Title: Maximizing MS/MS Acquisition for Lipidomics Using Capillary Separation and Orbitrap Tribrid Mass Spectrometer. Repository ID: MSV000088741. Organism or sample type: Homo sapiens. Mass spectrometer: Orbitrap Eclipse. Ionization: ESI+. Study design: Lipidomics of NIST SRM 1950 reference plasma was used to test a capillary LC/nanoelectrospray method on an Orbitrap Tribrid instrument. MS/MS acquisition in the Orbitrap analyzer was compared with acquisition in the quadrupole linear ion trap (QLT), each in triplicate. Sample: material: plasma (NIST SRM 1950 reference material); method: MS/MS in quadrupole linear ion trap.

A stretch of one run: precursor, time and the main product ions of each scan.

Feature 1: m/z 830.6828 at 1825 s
771.5231/11, 650.5800/1, 647.5110/39, 625.5060/4, 570.4720/4, 419.3500/3, 363.2400/4, 185.9630/2, 185.1310/5, 184.0580/100, 146.9830/7, 125.0450/2, 85.9950/6, 71.0940/2

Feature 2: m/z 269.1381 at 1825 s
228.1781/13, 193.0040/12, 170.9850/12, 158.1271/54, 146.9710/12, 100.0151/21, 99.0200/64, 95.0420/16, 88.0140/34, 85.0620/20, 71.0401/35, 69.0830/21, 56.9400/100, 54.9910/26

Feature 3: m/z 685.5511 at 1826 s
685.5500/100, 617.4740/9, 570.6230/95, 359.1210/6, 356.1001/8, 355.1190/5, 301.0251/6, 238.9940/9, 227.0040/8, 225.0410/11, 223.0450/5, 184.0390/13, 149.0780/5, 72.9680/5

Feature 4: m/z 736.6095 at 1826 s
736.6040/27, 683.5610/2, 663.5750/5, 663.2470/3, 612.6210/21, 607.4070/15, 551.3541/20, 495.3130/13, 264.2450/48, 186.0820/10, 185.0300/31, 184.0421/100, 142.0531/10, 116.1270/3

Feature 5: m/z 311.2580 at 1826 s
239.0470/100, 224.9710/44, 221.0910/83, 121.1051/5, 111.0760/6, 97.0971/10, 95.1320/7, 91.0701/17, 83.0540/12, 81.0360/6, 72.9560/18, 69.0341/11, 56.9841/16, 54.9830/6

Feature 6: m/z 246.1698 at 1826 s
161.9151/31, 146.9031/36, 145.0510/29, 136.9551/32, 129.0060/73, 123.0310/52, 111.1371/57, 108.9771/35, 101.1220/36, 97.1181/28, 84.9980/57, 83.0031/100, 73.0510/50, 54.9870/90

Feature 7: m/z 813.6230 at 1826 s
796.7631/3, 613.6671/2, 265.2300/1, 264.2560/2, 185.9250/2, 183.9410/100

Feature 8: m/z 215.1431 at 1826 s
200.1110/8, 174.1320/32, 156.0421/51, 155.0161/12, 129.1061/12, 112.0900/35, 110.9650/29, 101.9131/8, 101.0270/18, 100.1040/100, 89.0820/8, 83.9751/11, 83.0590/21, 54.9840/18

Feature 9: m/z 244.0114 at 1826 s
227.0370/5, 226.1610/6, 216.0441/13, 187.8440/5, 170.1541/5, 161.0970/4, 159.9650/24, 130.0250/6, 121.0100/4, 112.0671/6, 102.9830/4, 81.0771/4, 72.9610/42, 55.0051/100

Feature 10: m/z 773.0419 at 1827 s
712.9290/9, 511.9501/7, 507.9360/23, 465.7400/8, 423.8980/14, 381.8260/10, 370.1100/10, 299.2710/8, 238.9910/15, 225.0360/8, 221.0510/12, 185.1141/9, 184.0840/100, 86.1000/8

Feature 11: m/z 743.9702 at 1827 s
621.8660/14, 603.6970/5, 539.8190/10, 538.8771/2, 526.8361/5, 513.0770/3, 512.7191/7, 511.7671/3, 497.8110/7, 496.8170/3, 455.6850/4, 185.0330/5, 184.0110/100, 86.0651/6

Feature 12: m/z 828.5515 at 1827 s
769.5670/9, 648.6061/4, 645.5810/21, 623.5820/2, 186.0910/5, 185.0511/19, 184.1181/100, 162.8851/1, 146.9430/3, 124.9531/2

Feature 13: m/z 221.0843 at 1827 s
209.0450/8, 205.0971/3, 177.0080/6, 163.0500/2, 149.0341/100, 109.0671/3, 95.0700/4, 93.0780/9, 91.9730/4, 91.0150/19, 75.0150/7, 73.9780/3, 72.9681/21, 56.9881/5

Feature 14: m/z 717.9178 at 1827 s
607.9741/22, 593.9320/12, 580.9000/41, 565.9990/17, 544.7780/20, 523.7090/15, 512.8801/51, 485.9550/14, 470.7920/38, 428.8210/41, 427.7721/16, 386.9821/16, 359.0420/13, 183.9640/100

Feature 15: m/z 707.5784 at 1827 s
647.3630/3, 566.9930/5, 566.5731/61, 565.4950/3, 285.1650/3, 235.0011/2, 185.0840/23, 184.0970/100, 125.0740/3, 111.0780/2, 86.0870/6, 85.0850/9, 72.0980/3, 71.0321/10

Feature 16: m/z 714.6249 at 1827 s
604.9780/62, 578.0980/86, 577.7440/34, 541.8480/57, 513.8410/65, 509.9370/100, 482.7830/34, 468.1300/34, 467.8060/49, 440.9320/55, 425.8190/96, 398.6960/39, 383.7420/72, 184.0530/34

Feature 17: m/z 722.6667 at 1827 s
664.4900/41, 608.6550/8, 599.5690/100, 577.9371/10, 577.5260/37, 577.1000/11, 573.6520/7, 540.5051/31, 467.0020/8, 186.0281/13, 184.0300/10, 146.9220/78, 102.9251/8, 102.1050/44

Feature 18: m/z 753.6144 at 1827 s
570.6050/6, 186.0500/12, 185.0730/28, 184.1160/100, 124.9490/2, 87.1151/1, 86.0511/4

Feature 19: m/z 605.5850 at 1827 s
570.5240/78, 346.3590/100, 299.2690/87, 266.2560/7, 265.3141/21, 264.2780/20, 135.0690/11, 121.1481/10, 109.0350/11, 97.1170/14, 95.0760/18, 83.0220/13, 81.0680/17, 69.0230/11

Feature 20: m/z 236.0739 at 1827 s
218.9801/100, 180.0810/38, 179.1461/15, 158.9990/6, 141.0000/48, 105.0230/9, 104.0311/13, 102.0810/7, 95.0791/44, 76.9960/10, 59.0570/5, 57.9690/11, 56.9691/29, 55.9540/7

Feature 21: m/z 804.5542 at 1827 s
745.5421/35, 663.4400/2, 622.1460/4, 621.5010/100, 607.3980/4, 599.7230/4, 599.3970/4, 551.4160/5, 495.3781/7, 313.2000/4, 185.0910/2, 184.0220/62, 146.9760/19, 86.0411/13

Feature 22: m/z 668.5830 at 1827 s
632.5590/6, 612.8290/4, 612.4930/36, 611.3990/4, 578.8281/4, 556.4991/28, 555.3530/4, 548.2061/4, 517.4540/6, 500.3070/4, 485.3311/7, 311.1571/4, 74.0060/100, 71.0800/8

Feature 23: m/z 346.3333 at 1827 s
135.0840/90, 121.0330/100, 109.1140/38, 102.1120/43, 99.0541/46, 97.0011/77, 95.0680/66, 85.1150/45, 83.0510/94, 81.0210/69, 73.9500/43, 73.0311/45, 69.0570/84, 54.9200/40

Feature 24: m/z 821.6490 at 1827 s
762.6660/38, 638.6191/64, 598.6240/3, 185.0370/14, 184.1210/100, 183.7860/3, 146.9780/3, 125.0960/1, 70.9490/2

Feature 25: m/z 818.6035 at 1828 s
759.5840/1, 187.0960/2, 186.0910/13, 185.0571/27, 184.1080/100, 125.0280/2, 86.0731/5

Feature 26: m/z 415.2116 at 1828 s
345.9951/23, 345.0260/9, 147.0950/5, 135.0680/4, 129.0431/9, 123.1311/4, 120.1100/51, 119.0680/100, 111.0090/4, 91.0250/11, 84.9461/5, 82.9841/4, 73.9971/6, 72.9730/11

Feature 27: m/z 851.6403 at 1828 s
792.6531/10, 668.5740/2, 185.0300/12, 184.0551/100, 162.9180/3, 124.9470/2

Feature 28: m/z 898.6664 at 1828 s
839.6990/100, 763.6860/18, 715.6620/92, 693.7880/6, 693.4390/7, 614.7571/6, 555.3520/35, 554.3510/19, 184.0960/44, 146.9770/30, 125.0160/7, 95.0790/7, 86.0991/36, 83.0250/7

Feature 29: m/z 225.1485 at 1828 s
197.0671/5, 169.1330/5, 147.1100/16, 137.1430/5, 109.0151/6, 105.0940/100, 97.0451/6, 95.0500/7, 83.1030/4, 81.0380/24, 78.9830/5, 68.9791/11, 57.0300/10, 54.9361/51

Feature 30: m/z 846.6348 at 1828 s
787.9480/2, 787.5551/11, 663.7310/6, 599.7120/1, 569.7021/1, 351.2131/1, 286.0920/2, 225.0430/1, 219.1470/1, 184.9530/9, 184.0150/100, 147.0201/2, 124.9730/3, 86.0250/9

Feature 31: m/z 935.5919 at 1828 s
899.5480/3, 850.5910/2, 758.7200/15, 634.4570/4, 414.4370/3, 306.0470/100, 289.9330/4, 289.0790/3, 288.7500/4, 206.0290/9, 184.0130/4, 104.0690/19, 102.0420/3, 85.9971/2

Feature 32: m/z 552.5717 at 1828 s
535.5980/100, 497.2290/49, 469.9861/18, 440.3611/14, 427.8380/23, 426.8251/31, 386.0920/14, 285.0781/24, 269.2701/45, 268.2260/64, 240.7920/14, 240.0250/31, 222.1031/34, 183.9361/14

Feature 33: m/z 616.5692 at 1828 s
598.7080/15, 552.9720/22, 525.9641/10, 510.9340/27, 468.8160/48, 441.9020/14, 427.0090/29, 399.9630/11, 399.4930/20, 384.7170/100, 371.7010/12, 356.7940/43, 264.2870/15, 262.2310/47

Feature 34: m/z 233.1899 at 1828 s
215.1610/95, 191.0251/52, 177.1080/100, 173.0640/46, 162.9660/50, 158.9970/37, 149.0661/43, 144.9890/42, 135.0090/34, 121.0980/45, 111.1281/37, 107.0450/55, 104.9660/52, 56.9401/100

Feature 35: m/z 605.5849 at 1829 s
571.6070/100, 347.3400/73, 346.3070/49, 300.2980/51, 299.3151/56, 266.1981/14, 265.2340/23, 264.3100/18, 121.0640/10, 109.0990/8, 97.0950/9, 95.1180/15, 83.0571/9, 81.0640/15

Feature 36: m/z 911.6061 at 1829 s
893.8010/12, 893.4611/17, 875.6400/17, 816.4691/10, 668.4611/7, 646.6380/26, 628.5050/8, 609.3311/10, 284.3121/15, 283.9560/36, 282.1530/9, 184.0870/100, 104.0941/35, 86.0690/25

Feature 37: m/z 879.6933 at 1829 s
861.6960/1, 802.6910/5, 696.4551/1, 678.5820/2, 641.3420/1, 266.9320/1, 187.0410/3, 186.1700/10, 185.1030/28, 184.1100/100, 124.9420/3, 104.0341/4, 86.0650/6

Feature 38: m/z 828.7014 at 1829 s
769.5211/2, 648.9100/1, 645.9141/2, 645.5090/10, 186.1131/6, 185.0320/14, 184.0251/100, 125.0450/1, 86.0950/5

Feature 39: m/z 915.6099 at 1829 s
869.6920/10, 686.5980/43, 684.4360/5, 631.4260/100, 614.5660/3, 448.9240/3, 448.3910/20, 336.2470/4, 283.7931/5, 268.0550/5, 258.0770/4, 242.0090/3, 184.0060/23, 85.9870/6

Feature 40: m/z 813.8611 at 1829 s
736.6201/1, 630.6201/2, 612.5990/8, 264.2440/13, 185.9270/2, 183.8120/100, 183.2150/24, 127.8940/7, 106.8940/5, 105.8880/4, 99.8970/11, 99.1340/3, 95.9110/3, 89.0310/12

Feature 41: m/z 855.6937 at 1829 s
855.6830/12, 796.5800/4, 795.2010/1, 672.7540/2, 652.5891/2, 511.8411/1, 186.1450/6, 185.7970/2, 184.9820/19, 184.1071/100, 124.9670/4, 86.0521/7, 83.9490/1

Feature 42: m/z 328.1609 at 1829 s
310.1431/5, 239.0511/100, 234.0051/9, 233.2090/6, 225.0280/41, 221.0450/76, 111.0851/4, 98.9451/28, 95.0050/4, 91.1251/8, 72.9510/10, 71.0290/5, 68.9630/4, 56.9290/13

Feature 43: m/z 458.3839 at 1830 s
386.7500/10, 359.1320/7, 308.3290/86, 203.0520/55, 199.1880/22, 185.1151/22, 181.0000/44, 153.0270/19, 127.0731/100, 120.9521/8, 89.0520/13, 88.0460/30, 82.9720/7, 56.8890/8

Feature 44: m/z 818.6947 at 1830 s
187.9881/2, 187.1281/4, 186.0650/20, 185.0681/29, 184.0791/100, 125.0021/2, 87.0201/2, 86.0991/5

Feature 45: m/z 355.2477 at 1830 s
303.0380/2, 284.9940/100, 277.1421/4, 268.9290/12, 267.2050/8, 249.1261/12, 165.1041/4, 149.0241/3, 109.0620/3, 95.1270/4, 91.0871/70, 72.9710/61, 71.0241/3, 56.9310/12

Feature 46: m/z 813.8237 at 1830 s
630.6830/4, 612.7081/18, 264.2491/28, 186.0441/3, 184.0660/100, 182.8530/17, 127.9350/16, 120.0270/5, 106.9820/10, 104.8530/6, 99.9470/27, 97.8710/6, 95.9500/5, 87.0350/39

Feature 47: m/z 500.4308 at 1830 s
485.2560/36, 482.2330/3, 444.1950/11, 437.1481/3, 428.9770/6, 356.9170/4, 285.1941/6, 203.0390/12, 179.1750/4, 147.0471/6, 102.0280/8, 85.0891/4, 74.0520/100, 58.9431/14

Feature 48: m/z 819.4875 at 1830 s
760.6260/4, 636.6241/3, 187.1431/2, 186.0491/11, 184.9450/16, 183.9991/100, 124.9530/2

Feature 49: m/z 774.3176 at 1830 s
652.6890/100, 630.6940/1, 612.6700/3, 510.9470/1, 316.3150/2, 185.0730/3, 184.0650/19, 146.9371/7

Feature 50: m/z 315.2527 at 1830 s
260.1650/22, 257.1180/25, 216.1470/100, 204.0691/25, 140.0760/44, 139.0951/31, 123.0991/27, 102.0480/41, 91.0470/25, 85.0361/21, 81.0840/28, 69.0131/21, 57.0490/40, 55.0020/23

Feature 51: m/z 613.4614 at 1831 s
578.5240/100, 557.4611/64, 539.3961/8, 501.3850/65, 500.3150/11, 445.3630/55, 389.2591/11, 340.3270/56, 339.3340/44, 314.2940/45, 313.3590/48, 265.3021/24, 264.2331/25, 95.1070/7

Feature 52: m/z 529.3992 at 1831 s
511.3900/20, 346.3250/2, 258.0720/2, 185.0800/1, 184.1080/100, 124.9850/1, 104.0991/66, 103.1311/1, 102.1070/6, 86.0880/7, 60.0021/1

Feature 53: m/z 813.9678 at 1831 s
795.7380/2, 612.6390/7, 264.2740/12, 183.8380/100, 183.1680/17, 127.9500/6, 126.8360/8, 125.9630/12, 106.9220/4, 105.9790/3, 104.8540/3, 99.8880/10, 99.0010/6, 86.9220/18

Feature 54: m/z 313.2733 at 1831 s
226.0350/5, 225.1190/75, 153.0260/4, 149.9861/32, 149.0110/43, 99.0191/9, 97.0131/4, 92.0601/65, 91.0340/100, 85.1051/3, 81.0741/36, 70.9690/5, 57.0280/13, 54.9390/64

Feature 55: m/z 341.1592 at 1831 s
325.0060/23, 123.0650/3, 111.0320/3, 98.9790/100, 98.1260/4, 97.0330/7, 91.0281/55, 85.0020/5, 83.0090/9, 72.9820/59, 71.0861/6, 68.9990/7, 67.0560/4, 56.9731/11

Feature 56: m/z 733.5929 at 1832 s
592.5541/13, 591.4830/1, 542.8151/1, 186.1620/1, 185.1241/19, 184.1570/100, 183.7821/1, 125.0360/2, 86.0291/6, 85.0370/3, 71.0370/4

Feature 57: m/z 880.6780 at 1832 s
822.6841/10, 804.5720/5, 776.6400/15, 758.6641/2, 630.7411/4, 612.6680/8, 597.5161/5, 538.5710/7, 538.1620/8, 264.1701/2, 185.1140/15, 184.0950/100, 125.0040/3, 86.0890/7

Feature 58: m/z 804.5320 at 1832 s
745.5220/18, 663.5400/9, 621.5671/46, 607.4191/21, 599.4620/4, 551.3440/21, 495.3850/16, 495.0081/5, 283.2040/3, 185.0371/7, 184.1220/100, 146.9340/11, 142.1670/4, 86.0360/11

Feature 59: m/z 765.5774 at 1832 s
706.5350/14, 641.8480/5, 624.5750/20, 575.1611/5, 398.3240/6, 386.3410/4, 283.7210/8, 194.9950/5, 186.9940/5, 186.0491/11, 185.1120/30, 184.1220/100, 102.1000/34, 86.0401/11

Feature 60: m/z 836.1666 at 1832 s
777.7061/64, 776.6931/9, 654.5941/1, 653.6810/100, 653.1970/3, 652.6071/18, 631.6740/3, 613.7750/2, 185.0320/2, 184.1020/58, 146.9920/6, 125.0360/1, 86.0831/9, 71.1040/1

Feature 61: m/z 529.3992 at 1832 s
512.7950/5, 512.3270/18, 474.3600/3, 453.6660/3, 418.3050/3, 369.1591/12, 311.2331/4, 283.2070/3, 258.0810/3, 185.1220/26, 184.0580/100, 154.9940/4, 104.1120/60, 102.1080/7

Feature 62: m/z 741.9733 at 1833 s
618.8801/38, 618.3810/16, 601.3670/18, 536.9700/54, 510.1691/25, 509.7770/18, 509.4330/14, 494.8460/30, 453.0521/21, 424.6670/20, 410.8170/15, 398.7981/18, 355.0190/15, 184.1060/100

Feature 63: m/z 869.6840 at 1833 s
686.5861/26, 684.3790/1, 668.5390/3, 631.4410/17, 572.4191/2, 504.2921/1, 448.3941/5, 257.8780/2, 186.1100/7, 185.0081/18, 184.0650/100, 125.0811/3, 104.0841/4, 86.0510/10

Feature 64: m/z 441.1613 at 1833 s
398.8381/3, 385.3160/3, 383.8230/3, 381.3011/13, 370.9260/3, 352.1100/35, 328.9940/4, 265.0840/4, 158.9850/11, 109.0561/4, 99.0260/100, 95.0620/4, 80.9910/4, 68.9481/5

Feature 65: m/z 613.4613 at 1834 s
580.6990/5, 559.4111/98, 558.4180/27, 541.5160/13, 503.4160/100, 502.3640/45, 501.3500/14, 485.3981/6, 447.3690/51, 446.2730/36, 445.2920/6, 391.3321/8, 390.1990/9, 94.9331/5

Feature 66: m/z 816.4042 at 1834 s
187.1090/2, 186.0510/17, 184.9770/24, 184.0560/100, 125.0670/2

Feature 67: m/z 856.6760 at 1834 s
804.0550/2, 797.6150/6, 674.0380/1, 673.5891/11, 524.1901/1, 501.0950/1, 452.0650/1, 385.3220/1, 186.0350/7, 185.0750/12, 184.1241/100, 146.8920/2, 124.9740/3, 94.9480/1

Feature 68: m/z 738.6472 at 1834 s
599.4880/15, 589.8350/1, 508.8850/2, 467.5430/2, 361.1720/2, 313.1110/2, 265.2891/2, 203.0870/1, 186.0121/10, 184.9990/28, 184.0050/100, 124.9560/3, 86.0920/4, 71.0480/3

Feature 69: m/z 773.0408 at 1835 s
715.0051/5, 605.0200/6, 577.9611/4, 542.0260/3, 514.1390/3, 513.6950/3, 509.9220/9, 440.6880/3, 425.8021/6, 315.3070/97, 239.0861/3, 185.0760/9, 183.9431/100, 86.1210/6

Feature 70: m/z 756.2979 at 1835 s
571.5710/2, 420.3670/2, 339.2840/2, 337.2740/10, 299.0001/2, 279.1950/3, 239.0531/4, 225.0920/2, 223.0421/12, 221.0840/2, 185.9760/5, 185.0290/7, 184.0361/100, 125.0090/1

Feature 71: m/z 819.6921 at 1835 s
762.6321/8, 639.0430/1, 638.5360/14, 186.0730/6, 185.0500/18, 184.0871/100, 124.8571/2, 86.0430/7

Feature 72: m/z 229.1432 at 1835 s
151.0050/5, 115.0740/10, 114.0001/14, 109.0451/5, 108.0790/6, 105.1080/5, 100.0831/100, 97.0780/4, 95.0680/6, 87.9810/10, 73.0070/4, 69.0620/27, 56.9890/5, 54.8931/11

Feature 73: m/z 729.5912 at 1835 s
589.6200/2, 392.3280/11, 339.8661/2, 339.3011/53, 294.2490/3, 265.2761/2, 185.0640/7, 184.1060/100, 121.1040/2, 97.0311/2, 95.0800/2, 86.1180/5, 83.0750/2, 81.0220/2

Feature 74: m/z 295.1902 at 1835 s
295.1900/5, 277.2010/3, 249.1000/2, 228.9641/2, 227.0220/15, 225.0150/100, 221.1600/3, 193.0200/2, 179.1000/2, 165.0611/2, 137.0461/2, 91.0441/21, 73.0871/23, 57.0530/8

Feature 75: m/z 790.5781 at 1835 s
731.5190/1, 187.0560/1, 186.0430/11, 185.0670/17, 184.0611/100, 125.0240/2, 87.0200/1, 86.0400/5

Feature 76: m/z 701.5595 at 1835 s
339.3130/8, 300.9800/17, 299.1970/9, 297.1190/13, 241.0770/20, 239.8630/8, 239.0721/9, 226.9470/9, 226.0790/8, 225.0531/16, 222.0510/7, 221.0221/8, 185.1030/13, 184.0461/100

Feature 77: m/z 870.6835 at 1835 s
811.6210/10, 687.6840/34, 632.3550/44, 631.5641/7, 573.2560/22, 527.1900/3, 449.1230/4, 259.0640/6, 186.0990/6, 185.0520/28, 184.0921/100, 125.0660/4, 87.1201/4, 86.0510/18

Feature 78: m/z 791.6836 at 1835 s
774.3381/2, 732.4691/2, 314.3890/13, 186.9760/2, 186.0271/10, 185.0760/24, 184.0760/100, 124.9720/1, 86.0731/4

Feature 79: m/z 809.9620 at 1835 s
750.5710/62, 647.6721/1, 629.6580/6, 626.7000/100, 626.2170/1, 604.6551/2, 586.6790/2, 265.2261/10, 264.2890/15, 252.3130/3, 185.1310/10, 184.0520/99, 146.9380/8, 125.0300/2

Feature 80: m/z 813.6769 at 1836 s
797.7650/2, 185.9530/33, 184.9970/86, 184.0300/100

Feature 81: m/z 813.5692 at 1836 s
795.7630/5, 736.6360/1, 630.6741/1, 612.6440/6, 264.3000/8, 183.9050/100, 125.1080/5, 105.0670/2, 98.9900/2, 98.1220/2, 97.0290/2, 95.0530/1

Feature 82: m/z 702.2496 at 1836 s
371.1130/22, 301.0290/30, 299.1320/17, 295.1230/14, 241.0350/36, 240.0430/21, 239.1000/34, 227.0760/27, 226.1071/14, 225.0880/25, 223.0460/39, 221.0971/27, 185.0310/18, 184.0730/100

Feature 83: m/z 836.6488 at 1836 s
777.6570/64, 776.6940/4, 653.6950/100, 652.7420/13, 631.7051/2, 613.7100/3, 185.1310/1, 184.0800/37, 146.9471/5

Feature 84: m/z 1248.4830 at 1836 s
1146.4120/7, 854.9260/7, 845.1850/12, 811.3980/8, 764.8530/10, 652.6960/14, 648.8890/10, 588.9681/7, 450.7020/8, 373.1771/9, 185.1310/14, 184.0441/100, 104.9780/9, 104.1150/14

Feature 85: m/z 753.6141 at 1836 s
751.6721/38, 692.5150/4, 628.2441/4, 627.6110/100, 626.6400/3, 610.5901/2, 605.6591/3, 568.5850/7, 388.3210/2, 387.2140/2, 361.3200/3, 183.9971/32, 146.9180/12, 88.0990/3

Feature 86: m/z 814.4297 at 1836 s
796.7191/2, 613.7090/2, 265.2350/1, 264.2160/2, 184.0430/100, 105.8850/1

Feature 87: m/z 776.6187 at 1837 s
717.6171/5, 652.6500/100, 652.1451/1, 612.6630/4, 593.5881/6, 592.6671/1, 571.5480/3, 385.3470/2, 316.3250/3, 315.2740/4, 186.0130/3, 185.0320/6, 183.9991/34, 147.0220/11

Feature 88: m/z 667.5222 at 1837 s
649.7380/14, 611.5071/100, 586.4040/7, 555.4130/94, 498.1801/7, 485.3400/8, 440.2780/5, 383.1741/5, 266.2610/5, 265.3351/8, 225.1240/5, 184.1370/11, 95.1180/4, 81.0891/6

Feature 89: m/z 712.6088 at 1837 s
677.7250/5, 571.6331/100, 566.1510/5, 565.6050/55, 551.5421/14, 453.3781/11, 439.2600/48, 425.3860/24, 237.1300/6, 184.0270/4, 137.0800/5, 95.1150/7, 81.0170/8, 67.0980/4

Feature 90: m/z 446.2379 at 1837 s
390.2560/52, 360.0120/67, 358.8920/25, 334.1020/33, 278.0460/15, 205.1190/16, 204.0450/19, 203.0360/16, 167.0940/14, 148.9930/12, 98.9810/100, 91.0820/19, 73.0271/24, 56.9711/13

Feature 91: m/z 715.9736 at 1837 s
606.0480/53, 591.9700/31, 578.8391/55, 564.8970/29, 542.9510/26, 514.9050/51, 510.8650/100, 469.0891/33, 468.7740/35, 427.0571/35, 426.6690/64, 399.8120/31, 384.7340/95, 356.7110/41
